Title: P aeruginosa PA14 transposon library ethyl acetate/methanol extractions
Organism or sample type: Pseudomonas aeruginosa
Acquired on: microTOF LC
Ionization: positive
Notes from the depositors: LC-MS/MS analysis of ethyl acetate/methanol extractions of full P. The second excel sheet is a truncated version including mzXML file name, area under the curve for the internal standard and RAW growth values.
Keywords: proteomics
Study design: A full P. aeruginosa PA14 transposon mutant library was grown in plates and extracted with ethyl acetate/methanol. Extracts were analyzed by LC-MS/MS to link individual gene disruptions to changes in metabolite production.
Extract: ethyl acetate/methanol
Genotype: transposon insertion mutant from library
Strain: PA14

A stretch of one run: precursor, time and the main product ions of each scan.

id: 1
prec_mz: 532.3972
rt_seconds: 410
masses: [529.4024, 89.0598, 177.0996, 102.0754, 111.1223, 283.1643, 487.5967, 87.0501, 274.1519, 463.2479, 184.1066, 193.1406, 197.1118, 394.3988, 302.1914, 516.3860, 312.1447, 133.0900, 530.4157]
heights: [100, 95, 92, 90, 77, 69, 67, 62, 62, 62, 59, 56, 56, 56, 54, 54, 51, 49, 44]

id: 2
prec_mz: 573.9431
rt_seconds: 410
masses: [89.0579, 463.2479, 166.0911, 377.2131, 133.0900, 144.0770, 505.7513, 572.4391, 177.1102, 283.1643, 185.0679, 289.1597, 239.1551, 97.1015, 421.2414, 155.0951, 460.2892, 262.2415, 391.2151, 543.2394, 571.3322, 146.0927, 127.1571, 334.2012, 404.2322, 506.3822, 552.3348, 116.0128, 300.0566, 333.1882, 501.3314, 525.2599]
heights: [100, 100, 99, 97, 87, 58, 56, 56, 51, 49, 48, 48, 46, 45, 45, 41, 41, 39, 38, 37, 37, 35, 34, 34, 34, 32, 32, 31, 31, 31, 30, 30]

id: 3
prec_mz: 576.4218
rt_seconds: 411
masses: [377.2103, 240.9674, 144.0811, 262.0453, 102.0754, 375.2061, 499.3494, 516.2556, 573.7667, 333.1765, 89.0718, 302.1249, 445.1937, 520.4062, 574.7382, 143.0195, 231.0044, 462.8912, 573.5489, 242.9654, 378.2249, 571.4177, 421.2431, 457.3126, 463.1244, 573.4308, 241.9629, 537.3224, 166.0956, 525.2499, 538.9341, 569.3168, 570.3058, 177.1109, 409.1484]
heights: [100, 93, 72, 62, 54, 54, 51, 45, 45, 43, 42, 42, 41, 41, 38, 36, 34, 31, 31, 30, 30, 30, 28, 28, 28, 28, 27, 27, 26, 26, 26, 26, 26, 24, 24]

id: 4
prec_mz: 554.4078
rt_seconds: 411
masses: [133.0900, 177.1165, 89.0598, 551.6309, 547.5662, 506.2818, 188.1066, 230.1720, 271.1835, 525.2744, 221.1427, 287.1362, 420.2150, 211.0881, 71.0877, 281.0338, 260.1707, 204.0630, 309.1904, 359.8943, 494.1921, 551.3062, 551.0621, 288.1849, 455.8960, 481.2496, 243.1244, 377.2214, 465.2531, 441.3286, 508.2774]
heights: [100, 79, 71, 52, 51, 50, 46, 46, 44, 43, 41, 40, 40, 38, 35, 33, 30, 29, 29, 29, 29, 29, 27, 26, 26, 26, 24, 24, 24, 23, 23]

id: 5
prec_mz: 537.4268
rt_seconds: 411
masses: [369.2121, 533.8557, 334.9357, 522.2401, 286.1757, 144.0275, 189.1659, 383.3248, 370.2227, 477.1945, 260.1754, 535.0330, 534.8522]
heights: [100, 56, 52, 47, 44, 31, 29, 25, 24, 24, 22, 22, 20]

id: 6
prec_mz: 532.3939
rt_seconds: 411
masses: [530.3707, 89.0635, 89.0057, 221.1142, 153.0853, 144.0199, 144.0811, 83.0880, 369.2048, 73.0354, 259.1436]
heights: [100, 87, 83, 80, 78, 74, 65, 61, 52, 50, 46]

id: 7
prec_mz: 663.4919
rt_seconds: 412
masses: [495.2659, 551.3324, 439.2079, 607.3961, 383.1409, 552.3327, 496.2704, 440.2092, 327.0797, 608.3849, 384.1381, 553.3325, 497.2831, 251.0575, 301.0179, 147.1192, 441.1915, 307.1247, 363.1679, 609.4124, 501.7025]
heights: [100, 49, 44, 26, 25, 21, 18, 17, 10, 9, 8, 6, 5, 5, 3, 3, 3, 2, 2, 2, 2]

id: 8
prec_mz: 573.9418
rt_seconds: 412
masses: [398.7019, 286.1757, 144.0811, 133.0942, 317.9722, 409.1676, 572.3990, 304.1448, 175.0611, 287.2982, 309.2576, 288.1873, 166.0956, 422.2297, 240.9526, 499.3779, 516.4294]
heights: [100, 98, 71, 59, 59, 59, 59, 57, 55, 55, 55, 47, 45, 45, 39, 39, 39]

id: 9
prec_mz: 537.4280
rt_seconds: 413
masses: [369.2102, 370.2224, 533.3593, 260.2077, 333.2826, 371.1932, 335.1705, 496.2937, 531.7391, 283.0904, 413.2938, 495.3143, 533.8726, 534.6451]
heights: [100, 77, 38, 37, 29, 23, 19, 19, 19, 18, 17, 17, 17, 12]

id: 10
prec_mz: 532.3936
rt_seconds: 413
masses: [286.9214, 317.1670, 315.1721, 144.0817, 357.2283, 89.0120, 228.1273, 377.2231, 508.7539, 161.0339, 289.1609, 529.3706, 485.3632, 265.1720]
heights: [100, 86, 84, 76, 73, 70, 68, 68, 68, 59, 59, 59, 57, 54]

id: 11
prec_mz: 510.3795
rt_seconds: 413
masses: [144.0740, 393.2503, 89.0563, 506.3556, 471.1308, 448.1730, 507.3602, 259.1549, 383.1517, 438.2559, 445.9357]
heights: [100, 86, 83, 83, 76, 64, 64, 55, 48, 48, 48]

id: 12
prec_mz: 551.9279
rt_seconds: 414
masses: [89.0602, 525.3058, 147.1120, 278.2102, 550.4211, 469.4857]
heights: [100, 91, 85, 79, 62, 59]

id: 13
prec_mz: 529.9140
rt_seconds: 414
masses: [193.0705, 527.3944, 161.0177, 377.2231, 477.8094, 478.1578, 490.3473, 272.1934, 529.9139, 497.2456, 303.1464, 329.1989, 509.3148]
heights: [100, 92, 67, 67, 67, 67, 67, 64, 64, 61, 58, 56, 56]

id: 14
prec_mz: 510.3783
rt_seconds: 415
masses: [133.0909, 481.2724, 507.4045, 368.2892, 483.3723]
heights: [100, 54, 44, 38, 38]

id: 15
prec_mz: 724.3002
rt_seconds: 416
masses: [685.4425, 683.2413, 686.4424, 685.2358, 684.2458, 687.4532, 667.1987, 669.2061, 686.2487, 495.2669, 433.1343, 359.0539, 415.1092, 687.2195]
heights: [100, 31, 30, 11, 8, 5, 5, 3, 3, 3, 3, 2, 2, 2]

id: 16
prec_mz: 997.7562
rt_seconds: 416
masses: [89.0664, 643.2859, 332.3183, 177.1262, 85.1052, 510.3457, 176.1181, 134.0929, 342.3515, 329.2190, 330.2878, 488.8957, 551.3351, 207.0070, 636.5356, 241.2016, 664.4813, 169.2000, 482.2097, 175.1044, 266.1805, 333.2369, 338.2007, 338.3297, 283.0697, 385.3643, 993.7731, 334.3549, 686.4580, 479.3691, 685.4415, 663.4370]
heights: [100, 94, 69, 61, 47, 47, 43, 40, 40, 38, 38, 38, 38, 36, 35, 33, 33, 31, 31, 29, 29, 29, 29, 29, 28, 28, 28, 26, 26, 24, 24, 19]

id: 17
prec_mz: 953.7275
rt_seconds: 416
masses: [288.2014, 286.1838, 287.1871, 289.2026, 290.2073, 940.2864, 162.1282, 537.3740, 343.3430, 291.1841, 307.8265, 333.2253, 665.1223, 685.4512, 177.1217, 178.1202, 377.2240, 635.0087, 176.1012]
heights: [100, 27, 16, 15, 5, 3, 3, 3, 3, 3, 2, 2, 2, 2, 2, 2, 2, 2, 2]

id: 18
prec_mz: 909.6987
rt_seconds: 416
masses: [288.2005, 286.1857, 244.1776, 537.4008, 245.1818, 538.3973, 539.4114, 566.8745, 282.0196, 577.3861, 290.1488, 686.3980, 175.9574, 329.2113, 789.9340, 162.0795, 393.3064, 354.2235, 279.1048, 576.9263, 90.0678, 241.1917, 243.9435, 177.1177, 453.1358, 685.4672, 246.1670]
heights: [100, 47, 45, 36, 33, 33, 31, 26, 24, 22, 20, 20, 19, 19, 19, 18, 18, 17, 16, 16, 15, 15, 15, 14, 14, 14, 13]

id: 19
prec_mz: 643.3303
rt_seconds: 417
masses: [125.0968, 488.3481, 489.3488, 599.5396, 199.1057, 511.2043, 441.2396, 496.2827, 260.1735, 640.7587, 316.2275]
heights: [100, 85, 78, 66, 61, 61, 59, 56, 54, 51, 49]

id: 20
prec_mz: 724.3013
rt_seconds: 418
masses: [685.4436, 683.2404, 686.4479, 685.2358, 667.2062, 684.2415, 669.2032, 668.2067, 359.0500, 687.4492, 627.1721, 415.1178, 495.2741, 399.0811, 686.2428, 333.0424]
heights: [100, 34, 24, 15, 11, 10, 4, 4, 4, 3, 3, 2, 2, 2, 2, 2]

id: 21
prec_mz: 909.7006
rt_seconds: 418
masses: [288.2002, 286.1886, 537.3996, 538.4006, 578.3370, 244.1658, 245.1769, 287.1879, 577.3290, 241.9159, 430.3943, 409.1444, 800.5247, 289.2074, 453.1286, 81.0392, 177.1140, 160.1141, 221.1451, 539.4056, 216.1495, 250.1847, 394.3070, 577.5286, 265.1634, 243.1568, 316.2388, 662.7762, 246.1629, 506.2298, 906.7161, 572.0182, 393.3462]
heights: [100, 64, 53, 32, 29, 27, 26, 20, 19, 17, 17, 17, 16, 15, 14, 13, 13, 13, 13, 13, 12, 12, 12, 12, 11, 10, 10, 10, 9, 9, 9, 9, 8]

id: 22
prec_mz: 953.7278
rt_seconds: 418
masses: [288.2018, 286.1871, 289.2048, 287.1836, 466.3174, 537.4020, 276.1850, 334.1465, 488.3340, 466.8406, 291.1933, 351.2081, 292.1513, 312.1936, 435.3278, 685.4399, 265.2672, 292.2276, 357.1583, 467.3228, 341.3511, 133.0914, 177.9167]
heights: [100, 23, 21, 20, 4, 4, 4, 3, 3, 3, 3, 3, 3, 3, 2, 2, 2, 2, 2, 2, 2, 2, 2]

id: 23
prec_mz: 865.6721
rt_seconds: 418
masses: [244.1786, 91.0751, 263.1638, 162.0801, 386.3551, 510.8441, 533.8613, 527.4298, 532.3566, 222.1510, 288.1988, 532.8959, 516.8842, 533.4196, 537.4167, 314.2243, 347.1463, 531.3605, 686.5010, 188.0649, 554.8903]
heights: [100, 76, 69, 63, 61, 57, 57, 55, 55, 53, 51, 51, 49, 45, 45, 43, 43, 43, 43, 41, 39]

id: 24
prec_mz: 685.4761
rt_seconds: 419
masses: [643.2963, 644.3057, 173.0859, 552.3123, 600.9429, 612.8618, 533.4176, 394.2242, 497.2896, 683.2142, 298.2175, 495.2731, 552.5633, 417.1267, 445.2103, 551.2754, 137.1512, 345.2473, 328.0674, 661.2975, 298.3055, 609.4020, 665.5006, 169.0177, 645.3122, 662.3217, 683.0011]
heights: [100, 45, 20, 19, 11, 11, 10, 10, 10, 9, 8, 8, 8, 8, 8, 8, 8, 8, 8, 8, 6, 6, 6, 6, 6, 5, 5]

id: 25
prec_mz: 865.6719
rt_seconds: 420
masses: [199.1302, 297.3155, 221.1442, 91.0747, 532.3287, 177.1093, 200.1358, 124.0931, 265.9518, 236.0910, 554.3779, 202.0932, 276.1839, 260.1725, 216.9273, 863.0970, 862.4058]
heights: [100, 88, 80, 64, 63, 54, 52, 48, 46, 43, 43, 39, 38, 36, 34, 30, 25]

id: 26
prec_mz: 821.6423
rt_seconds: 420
masses: [488.3287, 488.8408, 489.8452, 160.0795, 265.1727, 430.4059, 89.0664, 717.0780, 162.1201, 266.1598, 510.3524, 560.9108, 178.9293, 267.9410, 297.3265, 525.9064, 413.3857, 498.2709, 819.1509, 816.7939]
heights: [100, 62, 48, 45, 40, 37, 36, 34, 31, 31, 31, 28, 24, 24, 24, 24, 23, 23, 22, 16]

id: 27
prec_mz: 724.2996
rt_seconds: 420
masses: [685.4408, 683.2365, 686.4398, 684.2407, 685.2355, 667.2137, 687.4478, 353.1327, 415.1091, 669.2073, 433.1162, 479.0516, 263.1008, 399.0738, 359.0575, 686.2513]
heights: [100, 35, 30, 14, 11, 5, 4, 3, 3, 3, 2, 2, 2, 2, 2, 2]

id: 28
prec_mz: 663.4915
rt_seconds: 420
masses: [495.2689, 439.2076, 551.3412, 383.1502, 552.3423, 440.2045, 327.0794, 608.4006, 496.2800, 607.3979, 384.1482, 307.1224, 385.1508, 363.1745, 553.3490, 204.1009, 609.4422, 660.4825, 661.5651, 549.6154, 621.3397, 533.2409]
heights: [100, 38, 36, 32, 26, 24, 17, 17, 15, 13, 11, 8, 7, 6, 5, 5, 5, 5, 5, 4, 4, 4]

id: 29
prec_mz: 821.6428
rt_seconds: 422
masses: [488.8353, 489.3590, 155.1901, 414.2639, 288.1953, 156.1764, 710.4642, 177.1078, 331.1777, 818.4736, 413.2784, 85.1103, 816.9269]
heights: [100, 68, 63, 53, 49, 47, 47, 46, 44, 42, 40, 33, 30]

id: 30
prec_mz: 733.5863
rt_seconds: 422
masses: [353.9927, 416.1083, 183.0267, 400.2683, 177.1162, 297.3239, 607.4087, 608.4302, 688.4479]
heights: [100, 89, 83, 67, 64, 58, 56, 53, 53]

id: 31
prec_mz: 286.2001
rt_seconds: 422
masses: [175.0659, 186.0591, 147.0725, 188.0733, 202.0915, 254.1496, 194.0715, 199.0942, 201.0822, 144.0426, 270.1763, 176.0659, 186.2313, 281.7818, 185.0762, 240.9225, 146.0616, 187.9839, 159.0706, 162.0538, 187.0586, 284.2160, 284.3342]
heights: [100, 98, 65, 52, 34, 30, 29, 28, 26, 24, 23, 22, 21, 21, 20, 19, 19, 18, 17, 17, 17, 16, 15]

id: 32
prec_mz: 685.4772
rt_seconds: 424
masses: [177.1144, 343.2454, 683.4263, 553.3527, 668.5402, 173.0869, 415.2503, 253.2966, 268.0847, 371.2418, 439.2010, 440.2035, 344.3328, 270.1762, 441.7429, 643.3004]
heights: [100, 87, 76, 74, 74, 71, 71, 66, 63, 63, 63, 63, 61, 58, 53, 42]

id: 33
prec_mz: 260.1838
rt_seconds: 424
masses: [175.0660, 159.0735, 258.1575, 186.0573, 200.0804, 189.0804, 214.1272, 146.0538, 187.1021, 147.0670, 97.0197, 172.0795, 185.0934]
heights: [100, 39, 34, 27, 26, 24, 18, 15, 15, 14, 12, 12, 12]

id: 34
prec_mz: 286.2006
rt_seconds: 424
masses: [175.0638, 186.0587, 159.0733, 174.0574, 188.0724, 183.0675, 200.0737, 284.3282, 238.1502, 250.2924, 145.0541, 147.0493, 199.0621, 198.0916, 190.0960, 276.0755, 242.1409, 161.0491, 202.0870, 146.0662, 283.7754, 162.0584, 187.0585, 201.0778, 158.0539, 270.1866, 176.0785, 216.1093, 254.1698, 142.0603, 215.0891]
heights: [100, 74, 62, 43, 36, 23, 22, 22, 22, 21, 20, 18, 18, 16, 15, 15, 14, 14, 13, 13, 12, 12, 12, 12, 11, 11, 10, 10, 10, 9, 9]

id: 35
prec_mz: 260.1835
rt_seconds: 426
masses: [175.0660, 147.0733, 176.0690, 130.0701, 146.0643, 159.0734, 162.0599, 189.0723, 186.0775, 93.0678, 258.1590, 172.0796, 148.0763, 188.0727, 158.0620, 187.0761, 257.2994]
heights: [100, 56, 36, 32, 31, 31, 27, 27, 24, 21, 21, 17, 16, 15, 14, 14, 12]

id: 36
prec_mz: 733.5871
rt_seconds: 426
masses: [495.3541, 305.0010, 149.0271, 404.8598, 260.1703, 397.2262, 567.5379, 719.6347, 597.4999, 550.4031]
heights: [100, 88, 83, 71, 56, 56, 56, 54, 49, 46]

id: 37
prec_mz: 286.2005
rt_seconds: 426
masses: [186.0552, 175.0660, 188.0686, 159.0734, 147.0751, 173.0819, 120.0498, 174.0971, 203.0951, 146.0719, 132.0550, 183.0668, 243.1241, 130.0392, 177.0824, 176.0659, 172.0880, 184.0803, 202.0855, 103.0564, 179.1581, 187.0674, 230.1910, 200.0759, 229.0994, 284.3343, 129.0616, 284.1952]
heights: [100, 65, 32, 15, 14, 12, 9, 9, 8, 8, 8, 7, 7, 7, 7, 6, 6, 6, 6, 6, 6, 6, 5, 5, 5, 5, 5, 5]

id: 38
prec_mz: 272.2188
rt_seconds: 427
masses: [270.1877, 159.0730, 184.0781, 185.0838, 172.0796, 198.0916, 144.0426, 130.0629, 175.0693, 168.0894, 160.0808, 186.1009, 256.1657, 173.0845, 188.0675]
heights: [100, 84, 41, 40, 27, 24, 15, 13, 13, 10, 10, 9, 9, 8, 8]

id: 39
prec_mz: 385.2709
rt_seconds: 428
masses: [273.1252, 160.9979, 102.0156, 274.1259, 382.2856, 231.1003, 162.0022, 275.1184, 119.9873, 71.0878, 84.9930, 118.9839, 192.1146, 127.0423, 324.3469, 120.9738]
heights: [100, 54, 26, 14, 5, 5, 5, 4, 3, 3, 3, 3, 3, 2, 2, 2]

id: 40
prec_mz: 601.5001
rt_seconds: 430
masses: [599.4172, 144.0197, 288.1954, 555.3644, 285.1949, 240.0923, 243.9498, 413.2657, 598.8928, 376.3055, 598.3985, 432.2426, 324.2198, 490.3165, 260.1602, 306.1600, 419.2481]
heights: [100, 96, 93, 93, 89, 86, 86, 86, 86, 82, 82, 79, 75, 71, 68, 68, 68]
